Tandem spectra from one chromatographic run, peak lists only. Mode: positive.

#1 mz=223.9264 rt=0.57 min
{"masses": [108.9649, 82.9869, 182.9611, 110.9580, 154.9666, 138.9712, 126.9722, 98.9786, 156.9750, 184.9648, 183.9616, 83.9852, 109.9689, 200.9687, 97.9716, 127.9748, 101.0082, 155.9666],
 "heights": [1.00, 0.75, 0.73, 0.66, 0.66, 0.46, 0.37, 0.31, 0.31, 0.29, 0.27, 0.25, 0.23, 0.21, 0.20, 0.19, 0.18, 0.18]}

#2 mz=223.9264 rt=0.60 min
{"masses": [182.9667, 108.9627, 154.9717, 138.9760, 155.9717, 110.9667, 82.9851, 183.9671, 109.9624, 166.9546, 140.9731, 156.9725, 139.9764, 185.9679, 184.9620, 84.9820, 126.9791, 172.9721],
 "heights": [1.00, 0.81, 0.80, 0.58, 0.46, 0.44, 0.39, 0.39, 0.31, 0.27, 0.25, 0.23, 0.22, 0.22, 0.20, 0.20, 0.20, 0.18]}

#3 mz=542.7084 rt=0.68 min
{"masses": [206.8852, 290.8495, 122.9242, 292.8454, 208.8853],
 "heights": [1.00, 0.67, 0.45, 0.10, 0.09]}

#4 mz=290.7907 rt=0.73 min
{"masses": [84.0828, 86.0965, 120.0825, 129.1021, 173.1309, 72.0796, 130.0920, 70.0701, 197.0979, 110.0762, 175.1207, 113.0802, 193.0685, 122.9242, 87.0541, 116.0718, 147.1143, 166.0596],
 "heights": [1.00, 0.86, 0.80, 0.62, 0.45, 0.41, 0.39, 0.36, 0.36, 0.30, 0.27, 0.27, 0.25, 0.25, 0.24, 0.23, 0.22, 0.22]}

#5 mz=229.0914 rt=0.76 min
{"masses": [142.0855, 70.0649, 114.0571, 143.0921, 124.0816, 170.0781, 86.0965, 96.0791],
 "heights": [1.00, 0.42, 0.08, 0.05, 0.04, 0.03, 0.03, 0.03]}

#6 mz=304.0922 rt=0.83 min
{"masses": [185.0928, 114.0527, 286.1406, 186.0990, 141.1019],
 "heights": [1.00, 0.27, 0.15, 0.05, 0.04]}

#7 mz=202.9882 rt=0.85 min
{"masses": [114.0571, 97.0301, 126.0539, 96.0470, 158.0793, 102.0555, 84.0452, 128.0697, 68.0485, 122.0592, 130.0874, 186.0767, 86.0605, 98.0607, 140.0708, 156.0689, 168.0721, 85.0310],
 "heights": [1.00, 0.57, 0.47, 0.44, 0.42, 0.31, 0.28, 0.25, 0.23, 0.21, 0.20, 0.20, 0.17, 0.17, 0.16, 0.15, 0.15, 0.14]}

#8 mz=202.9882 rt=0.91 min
{"masses": [128.0697, 156.0638, 102.0555, 96.0430, 97.0281, 126.0539, 129.0789, 142.0513, 157.0724, 84.0471],
 "heights": [1.00, 0.42, 0.18, 0.08, 0.08, 0.06, 0.06, 0.05, 0.05, 0.04]}

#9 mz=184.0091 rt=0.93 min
{"masses": [124.9995, 86.0946, 98.9827, 71.0721, 104.1079],
 "heights": [1.00, 0.68, 0.49, 0.09, 0.04]}

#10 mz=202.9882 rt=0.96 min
{"masses": [138.0922, 156.0995, 184.0948, 110.0955, 95.0870, 96.0791, 88.0400, 93.0687, 121.0643, 139.0967, 128.0743, 157.1084, 80.0516, 82.0669, 185.0956, 68.0518, 114.0571, 67.0563],
 "heights": [1.00, 0.53, 0.39, 0.33, 0.13, 0.10, 0.10, 0.09, 0.06, 0.06, 0.06, 0.06, 0.05, 0.05, 0.04, 0.03, 0.03, 0.03]}

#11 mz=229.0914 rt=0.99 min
{"masses": [142.0855, 70.0649, 114.0571, 124.0747, 143.0921],
 "heights": [1.00, 0.33, 0.05, 0.04, 0.03]}

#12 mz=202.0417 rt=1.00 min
{"masses": [138.0922, 184.0976, 156.1046, 110.0976, 158.0844, 114.0549, 95.0830, 70.0684, 139.0943, 157.0801, 93.0707, 96.0831, 88.0381, 103.0418, 80.0498, 121.0688, 130.0664, 185.1039],
 "heights": [1.00, 0.64, 0.55, 0.28, 0.11, 0.10, 0.08, 0.06, 0.06, 0.06, 0.06, 0.05, 0.05, 0.04, 0.04, 0.04, 0.04, 0.03]}

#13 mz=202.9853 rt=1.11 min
{"masses": [146.0590, 155.0252, 118.0642, 143.0162, 175.0422, 96.0470, 98.9725, 125.0063, 128.0257, 121.0193, 159.0016, 126.0493, 86.0984, 102.9712, 185.0622, 129.9661, 114.0527, 147.0498],
 "heights": [1.00, 1.00, 0.95, 0.82, 0.68, 0.64, 0.60, 0.53, 0.53, 0.51, 0.51, 0.48, 0.44, 0.44, 0.44, 0.40, 0.39, 0.39]}

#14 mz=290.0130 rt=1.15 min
{"masses": [191.0383, 200.0416, 146.0219, 155.0252, 182.0324, 161.0255, 152.0236, 158.9964, 110.0139, 98.9766, 170.0301, 101.0062, 143.0162, 219.0181, 170.9999, 137.0196, 182.9944, 201.0093],
 "heights": [1.00, 0.71, 0.33, 0.29, 0.28, 0.19, 0.17, 0.13, 0.13, 0.12, 0.11, 0.10, 0.09, 0.09, 0.08, 0.08, 0.08, 0.08]}

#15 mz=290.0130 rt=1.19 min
{"masses": [191.0354, 200.0416, 182.0352, 146.0244, 155.0277, 161.0255, 170.9946, 159.0016, 170.0327, 152.0236, 101.0082, 98.9746, 110.0139, 137.0172, 143.0162, 125.0178, 110.9774, 140.0224],
 "heights": [1.00, 0.82, 0.37, 0.36, 0.34, 0.22, 0.17, 0.16, 0.16, 0.15, 0.15, 0.15, 0.14, 0.14, 0.13, 0.10, 0.08, 0.08]}

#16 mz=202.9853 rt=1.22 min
{"masses": [138.0922, 156.0995, 184.0976, 110.0955, 95.0830, 139.0991, 96.0831, 93.0687, 88.0381, 185.0984, 121.0643, 157.0981, 81.0690, 82.0669, 80.0516],
 "heights": [1.00, 0.56, 0.49, 0.29, 0.12, 0.10, 0.09, 0.08, 0.07, 0.04, 0.04, 0.03, 0.03, 0.03, 0.03]}

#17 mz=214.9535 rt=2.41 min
{"masses": [173.0044, 68.9952, 154.9921, 156.9648, 102.9982, 126.0953, 113.9369, 155.9539, 96.9616, 145.0666, 169.0630, 131.9751, 83.9834, 100.9959, 179.0003, 111.9603, 114.9854, 151.0011],
 "heights": [1.00, 0.84, 0.74, 0.62, 0.60, 0.49, 0.48, 0.47, 0.46, 0.41, 0.41, 0.38, 0.37, 0.36, 0.33, 0.31, 0.31, 0.30]}

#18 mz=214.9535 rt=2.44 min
{"masses": [145.0100, 60.9572, 155.9462, 169.0098, 129.0138, 122.0614, 83.9290, 70.0649, 159.9964, 71.9841, 111.9647, 167.9316, 131.9516, 111.0012, 173.0071, 98.9888, 81.0727, 112.9606],
 "heights": [1.00, 0.85, 0.83, 0.78, 0.76, 0.72, 0.65, 0.63, 0.63, 0.61, 0.61, 0.61, 0.59, 0.57, 0.57, 0.54, 0.52, 0.50]}

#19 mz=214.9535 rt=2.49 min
{"masses": [154.9921, 169.0231, 77.0452, 141.0193, 84.9556, 100.9753, 84.0452, 145.0100, 200.0995, 155.9615, 114.9503, 130.9733, 137.9648, 114.0592, 62.9817, 134.9724, 136.0680, 170.0835],
 "heights": [1.00, 0.98, 0.84, 0.84, 0.74, 0.62, 0.60, 0.60, 0.52, 0.50, 0.46, 0.46, 0.46, 0.44, 0.42, 0.42, 0.42, 0.42]}

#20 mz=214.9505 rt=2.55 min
{"masses": [169.0098, 172.1040, 170.0835, 157.9738, 96.9596, 156.9545, 154.9946, 113.9304, 72.9385, 134.8939, 155.9462, 116.0718, 143.0872, 100.9671, 173.0206, 143.9500, 198.0527, 98.9583],
 "heights": [1.00, 0.68, 0.67, 0.63, 0.62, 0.59, 0.57, 0.51, 0.49, 0.48, 0.44, 0.41, 0.41, 0.40, 0.40, 0.38, 0.38, 0.36]}

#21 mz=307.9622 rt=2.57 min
{"masses": [179.9981, 156.9955, 147.9916, 124.9949, 189.0047, 135.0033, 181.9965, 115.9925, 92.9878, 212.0137, 144.0040, 158.9938, 149.9921, 101.9977, 140.9852, 134.0043, 129.0184, 167.0128],
 "heights": [1.00, 0.39, 0.37, 0.29, 0.29, 0.26, 0.21, 0.18, 0.16, 0.15, 0.14, 0.11, 0.11, 0.11, 0.10, 0.09, 0.09, 0.08]}

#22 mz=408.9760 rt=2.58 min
{"masses": [229.0285, 216.9910, 319.0251, 391.0118, 301.0107, 257.0284, 213.0339, 275.0367, 189.0357, 215.0154, 185.0399, 235.0059, 195.0265, 143.0285, 211.0199, 273.0249, 372.9937, 255.0118],
 "heights": [1.00, 0.29, 0.27, 0.27, 0.25, 0.24, 0.24, 0.20, 0.17, 0.17, 0.16, 0.15, 0.13, 0.13, 0.12, 0.12, 0.12, 0.11]}

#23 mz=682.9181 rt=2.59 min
{"masses": [492.8998, 474.8928, 402.9109, 384.9024, 446.9022, 340.9094, 396.8881, 428.8864, 493.9042, 447.9149, 368.8915, 430.8973, 366.8900, 324.9249, 395.8860, 412.9027, 386.9080, 448.9071],
 "heights": [1.00, 0.39, 0.30, 0.29, 0.28, 0.21, 0.18, 0.16, 0.14, 0.11, 0.10, 0.09, 0.07, 0.07, 0.07, 0.06, 0.05, 0.05]}

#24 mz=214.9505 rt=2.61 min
{"masses": [145.0149, 169.0151, 96.9636, 113.9806, 154.9972, 160.9943, 102.9982, 100.9733, 129.9661, 130.9874, 141.9636, 135.0294, 156.8904, 179.9707, 89.9451, 125.9391, 170.9705, 91.0018],
 "heights": [1.00, 1.00, 0.88, 0.76, 0.72, 0.70, 0.60, 0.58, 0.56, 0.54, 0.54, 0.52, 0.50, 0.50, 0.48, 0.48, 0.46, 0.44]}

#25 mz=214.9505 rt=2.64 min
{"masses": [127.0068, 85.9846, 154.9870, 145.0075, 134.9985, 172.9802, 96.0831, 155.9539, 133.0255, 170.0194, 142.1026, 113.9631, 115.0908, 136.9286, 124.9926, 130.9710, 96.9676, 131.9492],
 "heights": [1.00, 0.98, 0.89, 0.86, 0.82, 0.82, 0.73, 0.73, 0.70, 0.68, 0.66, 0.61, 0.61, 0.61, 0.57, 0.57, 0.55, 0.55]}

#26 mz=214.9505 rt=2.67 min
{"masses": [172.9963, 154.9946, 94.9872, 135.0247, 97.0664, 129.0138, 145.0198, 131.9610, 141.0679, 111.0529, 115.9616, 136.0275, 172.0638, 154.0510, 111.9647, 169.0098, 96.9616, 121.1094],
 "heights": [1.00, 0.83, 0.65, 0.65, 0.63, 0.62, 0.60, 0.51, 0.49, 0.48, 0.48, 0.48, 0.48, 0.46, 0.44, 0.43, 0.41, 0.41]}

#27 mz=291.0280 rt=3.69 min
{"masses": [139.0388, 123.0444, 147.0448, 161.0618, 207.0677, 140.0418, 165.0566],
 "heights": [1.00, 0.44, 0.11, 0.06, 0.05, 0.04, 0.04]}

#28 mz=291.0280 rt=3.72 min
{"masses": [139.0388, 123.0444, 147.0448, 140.0442, 207.0706, 161.0618, 165.0539],
 "heights": [1.00, 0.44, 0.13, 0.05, 0.05, 0.04, 0.04]}

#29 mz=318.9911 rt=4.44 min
{"masses": [153.0166, 273.0384, 245.0476, 165.0198, 217.0513, 111.0076, 137.0220, 290.0406, 179.0332, 301.0390, 166.0227],
 "heights": [1.00, 0.50, 0.43, 0.39, 0.23, 0.11, 0.09, 0.08, 0.07, 0.06, 0.05]}

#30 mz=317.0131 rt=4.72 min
{"masses": [302.0445, 153.0166, 274.0468, 285.0411, 303.0446, 257.0416, 229.0533, 273.0384, 246.0544],
 "heights": [1.00, 0.24, 0.20, 0.10, 0.07, 0.05, 0.04, 0.04, 0.04]}

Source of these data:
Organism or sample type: Syzygium samarangense
Instrument: Xevo G2-S QTof
Material: fruit peel water extract
Extract: hot water (100 °C, 30 min)
Latitude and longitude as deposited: 32.88 N, 117.23 W
Dataset: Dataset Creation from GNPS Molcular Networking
